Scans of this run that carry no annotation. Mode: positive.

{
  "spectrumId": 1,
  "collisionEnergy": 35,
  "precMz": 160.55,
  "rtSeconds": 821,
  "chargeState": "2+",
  "peaks": {"91.05": 5, "96.94": 8, "97.90": 10, "99.00": 14, "99.93": 12, "101.01": 8, "104.94": 6, "109.07": 4, "110.16": 10, "112.91": 5, "114.09": 15, "114.97": 18, "116.03": 20, "117.09": 11, "118.05": 16, "118.97": 18, "122.10": 5, "130.20": 14, "131.07": 8, "132.08": 13, "133.11": 25, "137.97": 6, "139.67": 100, "142.04": 53, "143.05": 43, "147.59": 5, "148.34": 21, "149.03": 6, "151.15": 64, "151.98": 6, "168.92": 14}
}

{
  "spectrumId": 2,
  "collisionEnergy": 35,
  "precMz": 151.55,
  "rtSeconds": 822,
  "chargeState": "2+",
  "peaks": {"89.00": 4, "109.95": 9, "121.50": 5, "130.61": 100, "133.01": 5, "134.03": 5, "139.38": 47, "139.99": 18, "160.25": 9, "189.13": 5, "219.07": 9}
}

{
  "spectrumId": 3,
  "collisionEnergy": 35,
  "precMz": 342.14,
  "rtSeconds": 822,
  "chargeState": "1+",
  "peaks": {"180.12": 100}
}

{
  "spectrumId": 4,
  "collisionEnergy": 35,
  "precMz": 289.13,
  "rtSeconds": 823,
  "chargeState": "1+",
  "peaks": {"122.03": 20, "127.00": 16, "150.18": 6, "167.11": 11, "168.08": 23, "171.19": 20, "175.24": 4, "185.16": 8, "213.24": 4, "229.26": 7, "243.20": 8, "244.45": 8, "245.13": 8, "247.19": 6, "248.21": 7, "253.32": 13, "259.23": 7, "260.41": 7, "265.86": 4, "270.29": 99, "271.20": 100, "272.15": 17, "274.20": 4, "275.23": 5, "279.93": 15}
}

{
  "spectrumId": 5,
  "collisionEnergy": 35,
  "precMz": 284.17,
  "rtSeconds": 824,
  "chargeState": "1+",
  "peaks": {"105.01": 12, "134.09": 5, "135.18": 10, "152.21": 5, "171.23": 5, "214.24": 4, "239.15": 12, "240.21": 9, "241.19": 14, "242.24": 11, "247.38": 7, "248.30": 6, "255.28": 13, "256.20": 9, "260.93": 4, "266.05": 40, "266.97": 100, "269.30": 15, "270.26": 4, "275.23": 20, "284.53": 5}
}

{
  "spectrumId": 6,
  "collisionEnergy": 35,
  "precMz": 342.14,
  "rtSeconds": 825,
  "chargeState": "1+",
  "peaks": {"180.15": 100, "181.22": 5}
}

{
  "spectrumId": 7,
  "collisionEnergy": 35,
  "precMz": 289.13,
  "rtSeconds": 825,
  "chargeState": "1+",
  "peaks": {"122.12": 12, "126.96": 14, "145.22": 5, "167.12": 17, "168.15": 24, "171.21": 27, "175.18": 6, "185.15": 8, "223.23": 4, "228.45": 4, "231.21": 4, "243.06": 11, "244.39": 5, "245.19": 15, "246.20": 4, "248.07": 15, "257.27": 4, "260.53": 5, "265.69": 5, "270.48": 82, "271.29": 100, "272.25": 16, "273.37": 4, "274.25": 9, "279.58": 7, "280.65": 13}
}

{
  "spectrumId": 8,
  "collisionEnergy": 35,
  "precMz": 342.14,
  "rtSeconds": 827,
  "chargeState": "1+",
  "peaks": {"180.15": 100}
}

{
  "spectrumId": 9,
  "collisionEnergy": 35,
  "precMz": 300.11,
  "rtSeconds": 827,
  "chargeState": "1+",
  "peaks": {"120.03": 12, "121.04": 10, "138.04": 100, "162.09": 15, "180.11": 5, "204.05": 6, "246.17": 35, "264.21": 7, "282.10": 50, "283.01": 4}
}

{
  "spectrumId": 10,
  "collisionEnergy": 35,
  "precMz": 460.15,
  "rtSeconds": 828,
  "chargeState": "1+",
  "peaks": {"243.10": 5, "261.07": 35, "319.13": 16, "337.22": 16, "442.21": 100}
}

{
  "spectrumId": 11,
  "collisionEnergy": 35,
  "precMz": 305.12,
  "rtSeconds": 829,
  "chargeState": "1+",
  "peaks": {"113.05": 6, "141.13": 5, "142.18": 8, "143.09": 45, "144.07": 100, "156.13": 32, "185.20": 11, "204.15": 5, "229.23": 5, "243.23": 4, "257.21": 5, "258.20": 6, "259.16": 7, "260.21": 9, "261.24": 4, "262.29": 6, "263.18": 5, "267.04": 4, "282.35": 4, "285.32": 7, "286.35": 21, "287.21": 32, "288.16": 14, "289.27": 8, "295.41": 7, "296.40": 5, "297.31": 8}
}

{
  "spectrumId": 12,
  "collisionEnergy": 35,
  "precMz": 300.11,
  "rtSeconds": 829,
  "peaks": {"120.09": 13, "121.14": 18, "138.02": 100, "162.05": 15, "180.10": 4, "204.12": 7, "246.19": 34, "264.24": 7, "282.13": 45, "283.03": 6}
}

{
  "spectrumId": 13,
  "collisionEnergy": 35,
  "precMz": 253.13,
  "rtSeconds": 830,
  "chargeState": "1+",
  "peaks": {"90.93": 42, "120.03": 34, "162.04": 20, "163.09": 8, "182.03": 100, "193.24": 5, "195.17": 7, "196.43": 7, "197.29": 4, "207.09": 29, "208.09": 5, "209.18": 11, "210.20": 11, "211.29": 10, "212.07": 8, "217.17": 12, "223.46": 5, "224.21": 14, "225.24": 15, "235.13": 71, "236.17": 15, "237.04": 4, "238.24": 12, "243.55": 6, "244.42": 10, "253.15": 4}
}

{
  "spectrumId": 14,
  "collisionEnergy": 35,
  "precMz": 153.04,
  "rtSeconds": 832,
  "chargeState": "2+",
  "peaks": {"95.07": 5, "108.99": 8, "109.98": 9, "111.09": 4, "112.00": 4, "125.14": 4, "135.07": 22, "135.99": 100}
}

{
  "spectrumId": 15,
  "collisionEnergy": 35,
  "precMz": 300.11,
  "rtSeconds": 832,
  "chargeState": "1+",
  "peaks": {"120.02": 11, "121.12": 8, "138.03": 100, "162.15": 14, "180.15": 6, "204.15": 8, "246.24": 34, "264.23": 7, "281.28": 4, "282.19": 42}
}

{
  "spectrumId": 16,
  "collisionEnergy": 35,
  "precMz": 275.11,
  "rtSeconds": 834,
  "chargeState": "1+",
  "peaks": {"128.93": 11, "175.19": 14, "176.93": 8, "185.18": 27, "191.18": 7, "196.22": 54, "197.20": 20, "201.21": 13, "212.01": 12, "214.31": 8, "215.05": 47, "217.23": 10, "220.39": 8, "223.43": 11, "229.14": 32, "231.24": 30, "232.70": 9, "233.45": 20, "234.32": 13, "243.27": 11, "245.18": 15, "246.34": 13, "247.23": 14, "252.03": 9, "252.98": 8, "254.88": 7, "256.49": 20, "257.18": 100, "258.25": 20, "259.20": 16, "260.15": 26, "261.23": 11, "263.35": 10, "266.43": 23, "269.38": 7, "275.47": 16}
}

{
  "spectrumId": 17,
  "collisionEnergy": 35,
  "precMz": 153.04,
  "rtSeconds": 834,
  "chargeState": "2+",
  "peaks": {"69.03": 4, "93.08": 5, "95.04": 8, "107.07": 6, "108.97": 14, "110.01": 10, "111.02": 8, "112.01": 8, "125.01": 10, "132.23": 6, "134.98": 41, "135.97": 100, "140.97": 4, "152.92": 4, "159.02": 6}
}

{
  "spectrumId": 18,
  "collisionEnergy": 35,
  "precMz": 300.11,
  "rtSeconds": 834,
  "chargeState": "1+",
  "peaks": {"120.02": 13, "121.01": 4, "138.02": 100, "162.14": 14, "180.10": 4, "204.11": 8, "246.17": 32, "264.27": 7, "282.07": 46}
}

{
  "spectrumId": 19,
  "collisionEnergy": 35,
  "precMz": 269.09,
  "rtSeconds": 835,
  "peaks": {"124.06": 10, "140.13": 7, "153.09": 100, "211.18": 5, "223.20": 10, "225.16": 7, "226.45": 6, "233.05": 11, "240.19": 4, "241.25": 12, "251.04": 57, "252.17": 9, "253.29": 5, "254.28": 5, "255.14": 5, "260.06": 10}
}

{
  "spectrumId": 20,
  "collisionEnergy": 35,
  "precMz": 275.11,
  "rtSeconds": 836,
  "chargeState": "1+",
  "peaks": {"128.96": 13, "133.25": 8, "153.04": 6, "173.24": 7, "175.27": 18, "178.95": 8, "185.13": 31, "196.22": 33, "197.13": 11, "201.07": 5, "204.19": 7, "212.66": 7, "215.02": 28, "216.15": 10, "218.28": 8, "219.26": 8, "223.58": 8, "227.64": 6, "229.08": 36, "231.05": 11, "232.31": 11, "233.38": 19, "236.57": 5, "239.11": 12, "245.16": 20, "246.20": 10, "247.05": 22, "256.31": 12, "257.26": 100, "258.23": 23, "259.39": 14, "260.38": 18, "261.27": 23, "265.46": 32, "266.33": 23, "275.19": 5}
}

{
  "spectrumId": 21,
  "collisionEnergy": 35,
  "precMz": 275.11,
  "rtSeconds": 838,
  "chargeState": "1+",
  "peaks": {"113.15": 8, "129.01": 13, "152.21": 7, "161.06": 7, "170.26": 8, "171.18": 6, "173.11": 8, "175.28": 16, "185.18": 19, "187.03": 9, "196.22": 47, "197.17": 22, "203.06": 8, "204.11": 6, "205.13": 7, "215.18": 30, "218.07": 10, "227.30": 12, "228.30": 8, "229.14": 26, "230.20": 10, "231.31": 17, "233.29": 13, "234.08": 13, "239.01": 15, "245.44": 10, "246.19": 17, "247.22": 17, "251.76": 23, "257.08": 100, "258.19": 20, "259.19": 20, "260.21": 18, "261.21": 18, "266.03": 31, "268.74": 11}
}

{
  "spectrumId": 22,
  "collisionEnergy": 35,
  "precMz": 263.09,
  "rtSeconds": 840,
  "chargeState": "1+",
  "peaks": {"174.09": 47, "217.10": 20, "245.99": 100}
}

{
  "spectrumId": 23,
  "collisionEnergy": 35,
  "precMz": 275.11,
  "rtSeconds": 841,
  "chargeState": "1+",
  "peaks": {"113.08": 6, "129.01": 9, "144.37": 7, "151.14": 8, "170.12": 7, "175.16": 20, "185.11": 22, "196.21": 79, "197.19": 23, "201.34": 10, "204.22": 7, "213.28": 12, "215.05": 24, "217.31": 7, "225.20": 6, "229.15": 30, "230.17": 10, "231.14": 36, "233.28": 18, "234.20": 11, "239.12": 15, "242.09": 7, "243.04": 9, "245.24": 22, "246.31": 13, "247.12": 22, "252.00": 8, "254.45": 12, "256.42": 34, "257.19": 100, "258.26": 25, "259.25": 30, "260.29": 17, "261.20": 9, "265.96": 46, "266.70": 8}
}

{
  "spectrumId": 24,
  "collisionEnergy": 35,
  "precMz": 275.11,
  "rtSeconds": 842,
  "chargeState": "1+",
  "peaks": {"184.92": 24, "187.02": 19, "196.21": 78, "197.20": 24, "201.16": 22, "213.22": 17, "215.08": 39, "216.16": 25, "228.03": 16, "229.13": 43, "230.30": 24, "231.03": 47, "232.17": 28, "233.02": 47, "234.10": 26, "235.07": 16, "238.03": 22, "239.23": 23, "242.11": 17, "243.10": 17, "244.12": 17, "245.21": 26, "246.17": 21, "247.20": 25, "251.77": 24, "252.94": 19, "254.04": 18, "255.12": 18, "256.17": 71, "257.15": 100, "258.20": 67, "259.20": 36, "261.39": 30, "265.40": 21, "266.48": 20, "267.40": 20}
}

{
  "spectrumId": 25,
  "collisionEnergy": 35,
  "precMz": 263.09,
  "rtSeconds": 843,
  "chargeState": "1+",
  "peaks": {"174.04": 46, "217.12": 21, "245.92": 100}
}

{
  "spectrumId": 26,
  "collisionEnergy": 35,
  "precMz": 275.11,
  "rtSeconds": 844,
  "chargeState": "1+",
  "peaks": {"145.12": 11, "157.13": 11, "185.10": 26, "186.74": 16, "187.42": 10, "196.15": 57, "200.97": 46, "215.15": 12, "216.25": 14, "229.14": 23, "230.08": 18, "231.03": 52, "232.15": 27, "233.14": 26, "234.03": 24, "235.15": 11, "238.07": 17, "239.07": 23, "242.18": 17, "243.83": 10, "245.28": 17, "246.23": 11, "248.39": 10, "250.65": 12, "252.16": 12, "253.15": 20, "253.95": 11, "255.31": 10, "256.06": 47, "257.16": 100, "258.12": 57, "259.24": 29, "261.37": 28, "264.98": 13, "266.11": 26, "266.90": 15}
}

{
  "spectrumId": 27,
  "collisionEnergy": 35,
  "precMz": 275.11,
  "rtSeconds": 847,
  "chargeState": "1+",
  "peaks": {"131.11": 7, "144.99": 20, "157.06": 8, "173.11": 12, "185.04": 16, "186.14": 11, "186.91": 7, "196.18": 30, "197.08": 23, "201.17": 7, "203.20": 7, "205.04": 10, "215.14": 13, "216.05": 11, "217.14": 11, "220.07": 6, "229.17": 17, "230.97": 66, "232.30": 11, "233.09": 8, "234.17": 12, "239.30": 11, "240.11": 6, "242.46": 6, "243.16": 10, "246.22": 13, "247.13": 13, "252.08": 15, "252.97": 8, "254.28": 6, "257.08": 100, "258.26": 19, "259.24": 17, "260.61": 11, "261.43": 9, "266.00": 17}
}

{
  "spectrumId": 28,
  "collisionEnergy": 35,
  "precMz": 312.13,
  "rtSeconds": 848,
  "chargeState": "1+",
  "peaks": {"231.02": 5, "248.97": 100, "294.26": 8, "294.87": 19}
}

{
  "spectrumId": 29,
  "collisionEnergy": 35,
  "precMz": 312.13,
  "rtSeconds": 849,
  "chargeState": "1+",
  "peaks": {"230.97": 4, "248.97": 100, "293.19": 7, "294.80": 21}
}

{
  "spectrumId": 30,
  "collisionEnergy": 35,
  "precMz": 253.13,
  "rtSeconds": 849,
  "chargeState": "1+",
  "peaks": {"112.04": 68, "120.09": 13, "128.12": 5, "149.19": 4, "150.12": 100, "175.08": 4, "192.18": 17, "193.18": 50, "194.18": 12, "209.17": 8, "210.37": 5, "211.25": 8, "217.33": 5, "225.16": 8, "235.22": 85, "236.19": 72, "243.91": 8}
}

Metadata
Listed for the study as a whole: Medicago truncatula, blank sample
Acquired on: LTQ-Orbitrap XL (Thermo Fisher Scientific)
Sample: treatment: 34S-labeled; cultivar: Jemalong A17; tissue: shoot; organism: Medicago truncatula
Dataset: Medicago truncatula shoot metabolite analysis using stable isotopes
